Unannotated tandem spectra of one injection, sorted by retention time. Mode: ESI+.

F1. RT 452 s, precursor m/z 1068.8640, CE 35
# | m/z | RA
1 | 339.2906 | 1000
2 | 577.5206 | 761
3 | 524.9474 | 683
4 | 773.5126 | 655
5 | 369.3687 | 628
6 | 617.5117 | 627
7 | 652.5049 | 594
8 | 415.2602 | 556
9 | 232.2508 | 526
10 | 560.5834 | 512

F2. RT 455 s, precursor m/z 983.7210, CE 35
# | m/z | RA
1 | 109.1013 | 1000
2 | 895.6221 | 743
3 | 576.5098 | 725
4 | 602.5234 | 615
5 | 121.1014 | 592
6 | 494.3955 | 560
7 | 492.3783 | 557
8 | 616.5029 | 550
9 | 111.0919 | 499
10 | 277.2169 | 487

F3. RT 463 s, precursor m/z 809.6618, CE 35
# | m/z | RA
1 | 184.0738 | 1000
2 | 510.3527 | 58
3 | 538.3847 | 57
4 | 125.0000 | 56
5 | 576.5096 | 45
6 | 494.3950 | 44
7 | 509.3495 | 43
8 | 809.6534 | 36
9 | 95.0856 | 28
10 | 550.4935 | 27

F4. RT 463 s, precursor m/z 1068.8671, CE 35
# | m/z | RA
1 | 493.3898 | 1000
2 | 109.1014 | 893
3 | 339.2929 | 864
4 | 1068.8774 | 755
5 | 601.5237 | 674
6 | 525.0129 | 626
7 | 632.1273 | 615
8 | 147.1174 | 602
9 | 364.0598 | 568
10 | 419.0890 | 565

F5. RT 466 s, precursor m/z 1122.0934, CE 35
# | m/z | RA
1 | 264.2693 | 1000
2 | 521.5137 | 508
3 | 520.5106 | 428
4 | 265.2726 | 383
5 | 282.2800 | 119
6 | 252.2694 | 108
7 | 503.5013 | 68
8 | 610.6673 | 65
9 | 319.8106 | 63
10 | 163.0546 | 55

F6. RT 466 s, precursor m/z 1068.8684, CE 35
# | m/z | RA
1 | 615.4990 | 1000
2 | 105.0699 | 757
3 | 601.5228 | 703
4 | 613.4869 | 614
5 | 1068.8792 | 604
6 | 575.5069 | 592
7 | 339.2919 | 591
8 | 771.6166 | 586
9 | 781.6282 | 582
10 | 439.3393 | 566

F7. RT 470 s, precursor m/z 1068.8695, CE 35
# | m/z | RA
1 | 577.5210 | 1000
2 | 575.5067 | 838
3 | 109.1014 | 833
4 | 617.5193 | 787
5 | 1068.8816 | 743
6 | 493.3903 | 669
7 | 904.6974 | 665
8 | 657.6887 | 657
9 | 354.6589 | 624
10 | 535.1224 | 597

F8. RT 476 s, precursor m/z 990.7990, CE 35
# | m/z | RA
1 | 339.2906 | 1000
2 | 615.5001 | 931
3 | 533.4221 | 829
4 | 599.5056 | 769
5 | 121.1013 | 753
6 | 277.2167 | 735
7 | 877.7304 | 631
8 | 135.1173 | 631
9 | 109.1013 | 626
10 | 545.4240 | 584

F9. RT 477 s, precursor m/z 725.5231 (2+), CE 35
# | m/z | RA
1 | 133.0861 | 1000
2 | 173.4603 | 698
3 | 177.1124 | 639
4 | 221.1388 | 425
5 | 576.5060 | 319
6 | 147.3514 | 277
7 | 685.4381 | 274
8 | 147.3628 | 266
9 | 341.3424 | 229
10 | 453.3232 | 224

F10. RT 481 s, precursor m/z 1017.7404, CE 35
# | m/z | RA
1 | 355.2827 | 1000
2 | 1017.7454 | 907
3 | 578.5251 | 385
4 | 894.0397 | 219
5 | 313.2762 | 211
6 | 576.5092 | 208
7 | 340.2917 | 205
8 | 261.9774 | 153
9 | 117.0701 | 129
10 | 104.0043 | 107

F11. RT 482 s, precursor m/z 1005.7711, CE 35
# | m/z | RA
1 | 1005.7824 | 1000
2 | 277.2173 | 304
3 | 616.5025 | 292
4 | 924.5042 | 262
5 | 507.9330 | 227
6 | 502.4097 | 226
7 | 313.2759 | 209
8 | 299.7551 | 207
9 | 616.2095 | 207
10 | 613.7892 | 200

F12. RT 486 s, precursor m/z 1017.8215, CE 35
# | m/z | RA
1 | 577.5201 | 1000
2 | 578.5223 | 872
3 | 601.5219 | 642
4 | 576.5112 | 499
5 | 111.0915 | 464
6 | 610.0968 | 454
7 | 133.1010 | 453
8 | 109.1012 | 438
9 | 341.3807 | 406
10 | 198.0410 | 395

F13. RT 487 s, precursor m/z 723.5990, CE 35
# | m/z | RA
1 | 450.3347 | 1000
2 | 548.4802 | 646
3 | 95.0863 | 624
4 | 480.3812 | 559
5 | 478.3652 | 542
6 | 452.3504 | 540
7 | 451.3474 | 536
8 | 449.3290 | 415
9 | 479.3807 | 272
10 | 506.3939 | 268

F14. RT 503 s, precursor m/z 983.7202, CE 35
# | m/z | RA
1 | 983.7216 | 1000
2 | 109.1013 | 120
3 | 604.5401 | 100
4 | 121.1014 | 94
5 | 795.5454 | 88
6 | 339.2913 | 86
7 | 467.3714 | 83
8 | 227.1288 | 80
9 | 576.5040 | 78
10 | 811.6054 | 76

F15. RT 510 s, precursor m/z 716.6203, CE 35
# | m/z | RA
1 | 369.3562 | 1000
2 | 147.1181 | 123
3 | 161.1340 | 99
4 | 135.1180 | 73
5 | 95.0863 | 66
6 | 109.1021 | 59
7 | 175.1499 | 56
8 | 243.2131 | 43
9 | 215.1814 | 40
10 | 89.0604 | 38

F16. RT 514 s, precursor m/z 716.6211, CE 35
# | m/z | RA
1 | 369.3561 | 1000
2 | 147.1181 | 109
3 | 161.1340 | 106
4 | 135.1181 | 65
5 | 95.0863 | 57
6 | 109.1021 | 55
7 | 175.1497 | 47
8 | 149.1339 | 44
9 | 243.2129 | 35
10 | 369.3281 | 35

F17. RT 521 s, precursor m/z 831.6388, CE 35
# | m/z | RA
1 | 184.0738 | 1000
2 | 831.6392 | 148
3 | 125.0000 | 65
4 | 577.5209 | 23
5 | 532.3720 | 23
6 | 578.5223 | 21
7 | 785.6309 | 15
8 | 796.6279 | 14
9 | 177.0914 | 13
10 | 185.0767 | 12

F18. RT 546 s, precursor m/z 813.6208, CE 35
# | m/z | RA
1 | 184.0739 | 1000
2 | 813.6252 | 93
3 | 125.0001 | 54

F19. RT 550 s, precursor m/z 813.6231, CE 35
# | m/z | RA
1 | 184.0739 | 1000
2 | 813.6215 | 283
3 | 125.0002 | 57
4 | 531.3663 | 19

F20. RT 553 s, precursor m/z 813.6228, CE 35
# | m/z | RA
1 | 813.6238 | 1000
2 | 184.0739 | 549
3 | 531.3676 | 77
4 | 211.0947 | 42
5 | 125.0002 | 35
6 | 603.5365 | 22
7 | 133.0862 | 20
8 | 89.0599 | 17
9 | 559.4371 | 16
10 | 625.5182 | 13

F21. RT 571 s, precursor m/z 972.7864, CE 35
# | m/z | RA
1 | 264.2691 | 1000
2 | 632.6355 | 514
3 | 956.7422 | 207
4 | 603.5364 | 164
5 | 577.5206 | 138
6 | 282.2799 | 137
7 | 657.5083 | 111
8 | 614.6246 | 102
9 | 252.2690 | 72
10 | 629.4797 | 72

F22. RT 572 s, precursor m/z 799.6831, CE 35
# | m/z | RA
1 | 184.0738 | 1000
2 | 519.4068 | 244
3 | 468.3775 | 61
4 | 603.5361 | 56
5 | 124.9999 | 51
6 | 545.4214 | 51
7 | 264.2699 | 46
8 | 95.0855 | 39
9 | 783.6786 | 34
10 | 467.3750 | 31

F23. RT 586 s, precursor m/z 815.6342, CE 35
# | m/z | RA
1 | 184.0738 | 1000
2 | 815.6418 | 187
3 | 125.0000 | 74
4 | 559.4377 | 48
5 | 533.4230 | 40
6 | 521.4607 | 23
7 | 277.2172 | 17
8 | 577.5218 | 17
9 | 221.1540 | 13
10 | 135.1169 | 11

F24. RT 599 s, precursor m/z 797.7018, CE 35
# | m/z | RA
1 | 580.5404 | 1000
2 | 478.3977 | 900
3 | 494.3924 | 845
4 | 705.2513 | 699
5 | 496.4065 | 699
6 | 684.9100 | 679
7 | 384.2696 | 660
8 | 565.3192 | 659
9 | 498.4187 | 646
10 | 191.7708 | 611

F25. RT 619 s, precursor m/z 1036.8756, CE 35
# | m/z | RA
1 | 577.5200 | 1000
2 | 615.4983 | 793
3 | 509.0382 | 742
4 | 281.8509 | 724
5 | 927.7766 | 671
6 | 109.1013 | 632
7 | 290.2207 | 625
8 | 133.0861 | 601
9 | 339.8987 | 597
10 | 176.0169 | 596

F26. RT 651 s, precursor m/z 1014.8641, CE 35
# | m/z | RA
1 | 603.5353 | 1000
2 | 979.8212 | 558
3 | 425.2521 | 475
4 | 711.7062 | 430
5 | 314.3369 | 428
6 | 617.5159 | 419
7 | 121.1013 | 396
8 | 470.1896 | 383
9 | 111.0919 | 348
10 | 154.0555 | 318

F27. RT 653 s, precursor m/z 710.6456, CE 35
# | m/z | RA
1 | 89.0604 | 1000
2 | 369.3570 | 902
3 | 133.0870 | 530
4 | 692.6990 | 478
5 | 497.2759 | 466
6 | 665.4680 | 454
7 | 584.9648 | 353
8 | 441.2157 | 342
9 | 518.3004 | 302
10 | 585.1998 | 296

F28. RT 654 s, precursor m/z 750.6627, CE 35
# | m/z | RA
1 | 451.3799 | 1000
2 | 603.5362 | 250
3 | 477.3956 | 240
4 | 535.4733 | 169
5 | 491.4116 | 151
6 | 549.4894 | 144
7 | 493.4267 | 128
8 | 95.0856 | 124
9 | 465.3955 | 121
10 | 479.4103 | 118

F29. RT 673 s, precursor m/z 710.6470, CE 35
# | m/z | RA
1 | 665.4670 | 1000
2 | 692.7004 | 686
3 | 497.2765 | 649
4 | 133.0867 | 587
5 | 553.3427 | 470
6 | 89.0602 | 456
7 | 496.2720 | 343
8 | 507.9020 | 325
9 | 559.9696 | 316
10 | 440.2108 | 287

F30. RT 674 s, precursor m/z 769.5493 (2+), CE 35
# | m/z | RA
1 | 173.4591 | 1000
2 | 133.0861 | 678
3 | 177.1125 | 432
4 | 221.1389 | 305
5 | 341.3423 | 163
6 | 761.5361 | 113
7 | 1124.8220 | 101
8 | 769.5516 | 96
9 | 1420.7263 | 83
10 | 199.1254 | 78

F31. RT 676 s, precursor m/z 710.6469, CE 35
# | m/z | RA
1 | 133.0871 | 1000
2 | 665.4678 | 970
3 | 497.2783 | 895
4 | 553.3408 | 709
5 | 496.2745 | 701
6 | 440.2105 | 657
7 | 369.3565 | 594
8 | 710.6427 | 557
9 | 525.2919 | 510
10 | 272.6998 | 496

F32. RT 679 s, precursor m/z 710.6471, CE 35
# | m/z | RA
1 | 665.4684 | 1000
2 | 609.4037 | 918
3 | 497.2784 | 729
4 | 89.0603 | 701
5 | 228.2360 | 472
6 | 447.9244 | 391
7 | 133.0866 | 376
8 | 398.7552 | 350
9 | 369.3543 | 339
10 | 320.1689 | 334

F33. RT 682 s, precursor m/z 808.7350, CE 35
# | m/z | RA
1 | 784.9158 | 1000
2 | 372.7600 | 913
3 | 614.3067 | 886
4 | 407.1221 | 880
5 | 299.0871 | 869
6 | 787.5224 | 830
7 | 385.0405 | 824
8 | 140.0270 | 802
9 | 113.9553 | 783
10 | 227.2609 | 779

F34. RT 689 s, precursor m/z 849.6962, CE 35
# | m/z | RA
1 | 849.6963 | 1000
2 | 547.4728 | 33
3 | 595.4728 | 33
4 | 569.4568 | 29
5 | 573.4891 | 25
6 | 305.0436 | 21
7 | 660.7291 | 21
8 | 564.2004 | 20
9 | 438.2590 | 20
10 | 393.1985 | 19

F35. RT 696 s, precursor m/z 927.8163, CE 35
# | m/z | RA
1 | 100.1122 | 1000
2 | 783.7081 | 692
3 | 774.5927 | 681
4 | 850.4489 | 656
5 | 457.4826 | 602
6 | 425.4796 | 597
7 | 464.7050 | 570
8 | 279.8709 | 548
9 | 122.8921 | 402
10 | 129.0272 | 398

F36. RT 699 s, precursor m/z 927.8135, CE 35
# | m/z | RA
1 | 927.8046 | 1000
2 | 645.8207 | 270
3 | 100.1122 | 265
4 | 390.6837 | 257
5 | 542.4185 | 252
6 | 589.1711 | 246
7 | 197.8218 | 210
8 | 237.1712 | 201
9 | 109.1016 | 193

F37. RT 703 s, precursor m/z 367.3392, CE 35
# | m/z | RA
1 | 117.0912 | 1000
2 | 81.0699 | 944
3 | 313.9773 | 931
4 | 367.3382 | 927
5 | 337.7952 | 721
6 | 195.2127 | 657

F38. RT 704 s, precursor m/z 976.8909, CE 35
# | m/z | RA
1 | 493.3900 | 1000
2 | 918.7309 | 750
3 | 605.5499 | 720
4 | 603.5414 | 684
5 | 121.1013 | 665
6 | 589.4786 | 609
7 | 601.5193 | 583
8 | 275.1998 | 562
9 | 377.2903 | 550
10 | 496.3202 | 536

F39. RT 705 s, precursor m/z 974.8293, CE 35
# | m/z | RA
1 | 275.2013 | 1000
2 | 577.5217 | 714
3 | 869.7266 | 618
4 | 613.4864 | 503
5 | 587.4695 | 435
6 | 603.5359 | 367
7 | 601.5173 | 278
8 | 615.4968 | 264
9 | 331.2262 | 210
10 | 939.8335 | 195

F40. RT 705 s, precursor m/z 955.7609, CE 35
# | m/z | RA
1 | 797.6277 | 1000
2 | 909.7535 | 493
3 | 813.6254 | 447
4 | 684.5310 | 406
5 | 955.7574 | 380
6 | 487.3766 | 273
7 | 515.3737 | 214
8 | 475.3042 | 203
9 | 769.6310 | 199
10 | 619.0582 | 187

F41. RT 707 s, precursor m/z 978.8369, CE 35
# | m/z | RA
1 | 617.5126 | 1000
2 | 605.5510 | 659
3 | 418.9030 | 617
4 | 794.7573 | 604
5 | 591.5025 | 603
6 | 592.8992 | 599
7 | 757.3768 | 584
8 | 223.1076 | 526
9 | 177.0961 | 510
10 | 109.1010 | 412

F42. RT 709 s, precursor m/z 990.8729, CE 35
# | m/z | RA
1 | 661.6158 | 1000
2 | 615.5027 | 419
3 | 585.2371 | 390
4 | 797.8432 | 385
5 | 577.5172 | 370
6 | 457.3407 | 348
7 | 834.7278 | 338
8 | 149.1319 | 330
9 | 288.8034 | 330
10 | 121.1015 | 329

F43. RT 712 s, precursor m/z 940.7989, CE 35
# | m/z | RA
1 | 923.7604 | 1000
2 | 613.4818 | 562
3 | 301.2163 | 546
4 | 641.5069 | 438
5 | 603.5322 | 415
6 | 257.1492 | 373
7 | 895.7354 | 364
8 | 302.2194 | 358
9 | 640.5031 | 347
10 | 275.2014 | 326

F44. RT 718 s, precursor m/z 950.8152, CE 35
# | m/z | RA
1 | 122.0816 | 1000
2 | 603.5357 | 838
3 | 848.8096 | 663
4 | 95.0855 | 634
5 | 97.1010 | 469
6 | 112.0702 | 427
7 | 110.1045 | 396
8 | 102.9804 | 387
9 | 99.1022 | 361
10 | 106.0772 | 334

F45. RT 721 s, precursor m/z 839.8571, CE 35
# | m/z | RA
1 | 408.4613 | 1000
2 | 293.9075 | 988
3 | 539.7168 | 978
4 | 320.3165 | 901
5 | 305.9775 | 891
6 | 337.3653 | 869
7 | 269.1125 | 856
8 | 140.9531 | 621
9 | 108.8616 | 587
10 | 98.0760 | 562

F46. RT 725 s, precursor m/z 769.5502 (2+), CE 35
# | m/z | RA
1 | 133.0860 | 1000
2 | 173.4556 | 473
3 | 177.1124 | 441
4 | 173.4652 | 386
5 | 221.1387 | 299
6 | 524.4756 | 194
7 | 769.5471 | 192
8 | 496.4457 | 174
9 | 199.1257 | 171
10 | 341.3424 | 155

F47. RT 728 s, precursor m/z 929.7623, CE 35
# | m/z | RA
1 | 929.7573 | 1000
2 | 617.4729 | 23
3 | 694.8443 | 23
4 | 611.0102 | 20
5 | 413.7636 | 20
6 | 731.0282 | 19
7 | 234.8394 | 19
8 | 157.0192 | 18
9 | 260.8568 | 15

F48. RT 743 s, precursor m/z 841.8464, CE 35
# | m/z | RA
1 | 227.2005 | 1000
2 | 789.3503 | 716
3 | 274.1252 | 703
4 | 330.7876 | 660
5 | 133.0864 | 628
6 | 162.9657 | 567
7 | 206.9657 | 557
8 | 155.8834 | 536
9 | 89.0597 | 517
10 | 119.9006 | 503

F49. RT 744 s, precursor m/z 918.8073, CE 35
# | m/z | RA
1 | 115.1231 | 1000
2 | 620.5358 | 730
3 | 247.7676 | 564
4 | 818.6205 | 546
5 | 604.5483 | 543
6 | 236.7862 | 511
7 | 830.8729 | 478
8 | 501.8626 | 471
9 | 140.9099 | 343
10 | 95.0854 | 270

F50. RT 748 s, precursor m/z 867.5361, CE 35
# | m/z | RA
1 | 644.2477 | 1000
2 | 319.7848 | 987
3 | 635.2965 | 944
4 | 211.0332 | 928
5 | 484.0515 | 922
6 | 369.1513 | 917
7 | 162.7939 | 756
8 | 126.9434 | 630
9 | 118.9163 | 589
10 | 108.9851 | 561

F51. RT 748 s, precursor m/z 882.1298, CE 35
# | m/z | RA
1 | 598.4910 | 1000
2 | 97.9746 | 990
3 | 577.5123 | 753
4 | 624.5060 | 749
5 | 599.4924 | 674
6 | 97.9707 | 551
7 | 625.5119 | 480
8 | 576.5095 | 479
9 | 602.5249 | 461
10 | 623.4999 | 409

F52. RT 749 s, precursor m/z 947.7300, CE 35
# | m/z | RA
1 | 879.7429 | 1000
2 | 843.5571 | 51
3 | 890.5786 | 50
4 | 474.8038 | 46
5 | 716.3574 | 44
6 | 371.7698 | 42
7 | 343.6627 | 41
8 | 305.3429 | 38
9 | 125.0053 | 37
10 | 195.2317 | 34

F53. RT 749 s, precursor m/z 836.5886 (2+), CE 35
# | m/z | RA
1 | 173.4573 | 1000
2 | 177.1126 | 296
3 | 537.4868 | 256
4 | 221.1386 | 216
5 | 173.4668 | 203
6 | 563.5035 | 190
7 | 1434.0129 | 134
8 | 341.3410 | 106
9 | 577.5181 | 105
10 | 1345.9535 | 97

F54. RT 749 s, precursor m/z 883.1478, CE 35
# | m/z | RA
1 | 620.4432 | 1000
2 | 643.1926 | 995
3 | 851.2570 | 988
4 | 473.0277 | 981
5 | 303.8715 | 967
6 | 648.9114 | 940
7 | 206.2378 | 882
8 | 98.0856 | 758
9 | 98.0825 | 753
10 | 132.1228 | 716

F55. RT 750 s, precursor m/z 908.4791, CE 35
# | m/z | RA
1 | 898.5374 | 1000
2 | 621.3206 | 961
3 | 575.5105 | 937
4 | 329.8940 | 921
5 | 287.9012 | 920
6 | 506.5747 | 911
7 | 159.1184 | 825
8 | 203.8968 | 802
9 | 376.3790 | 768
10 | 160.1309 | 717

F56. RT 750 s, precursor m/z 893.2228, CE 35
# | m/z | RA
1 | 577.5214 | 1000
2 | 601.5204 | 974
3 | 95.0857 | 583
4 | 575.5074 | 574
5 | 450.9113 | 540
6 | 593.5075 | 532
7 | 576.5697 | 524
8 | 401.4488 | 521
9 | 199.0504 | 486
10 | 370.7715 | 473

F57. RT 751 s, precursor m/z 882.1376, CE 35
# | m/z | RA
1 | 599.4979 | 1000
2 | 624.5076 | 789
3 | 97.9744 | 747
4 | 576.5073 | 707
5 | 577.5130 | 642
6 | 598.4890 | 637
7 | 625.5110 | 564
8 | 578.5244 | 533
9 | 95.0856 | 529
10 | 600.5067 | 529

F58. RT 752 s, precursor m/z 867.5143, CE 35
# | m/z | RA
1 | 549.5673 | 1000
2 | 393.8272 | 920
3 | 243.1801 | 909
4 | 382.0614 | 906
5 | 387.1862 | 853
6 | 273.2210 | 846
7 | 371.0174 | 830
8 | 115.0788 | 545

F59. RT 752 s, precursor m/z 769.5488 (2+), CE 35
# | m/z | RA
1 | 173.4558 | 1000
2 | 133.0861 | 692
3 | 173.4653 | 645
4 | 177.1124 | 364
5 | 341.3423 | 192
6 | 221.1384 | 156
7 | 769.5410 | 125
8 | 597.1940 | 121
9 | 199.1251 | 120
10 | 267.9147 | 104

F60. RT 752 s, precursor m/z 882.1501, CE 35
# | m/z | RA
1 | 97.9745 | 1000
2 | 599.4957 | 876
3 | 624.5079 | 781
4 | 97.9706 | 518
5 | 95.0856 | 507
6 | 598.4914 | 489
7 | 600.5078 | 451
8 | 576.5082 | 443
9 | 578.5247 | 441
10 | 602.5244 | 441

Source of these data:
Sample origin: Homo sapiens
Mass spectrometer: Obitrap ID-X Tribrid
Clinical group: deceased body donor
Material: tibial bone
Time: 2-10 days (fresh, pre-placement)
Method: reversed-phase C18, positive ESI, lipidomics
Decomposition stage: Fresh
Dataset: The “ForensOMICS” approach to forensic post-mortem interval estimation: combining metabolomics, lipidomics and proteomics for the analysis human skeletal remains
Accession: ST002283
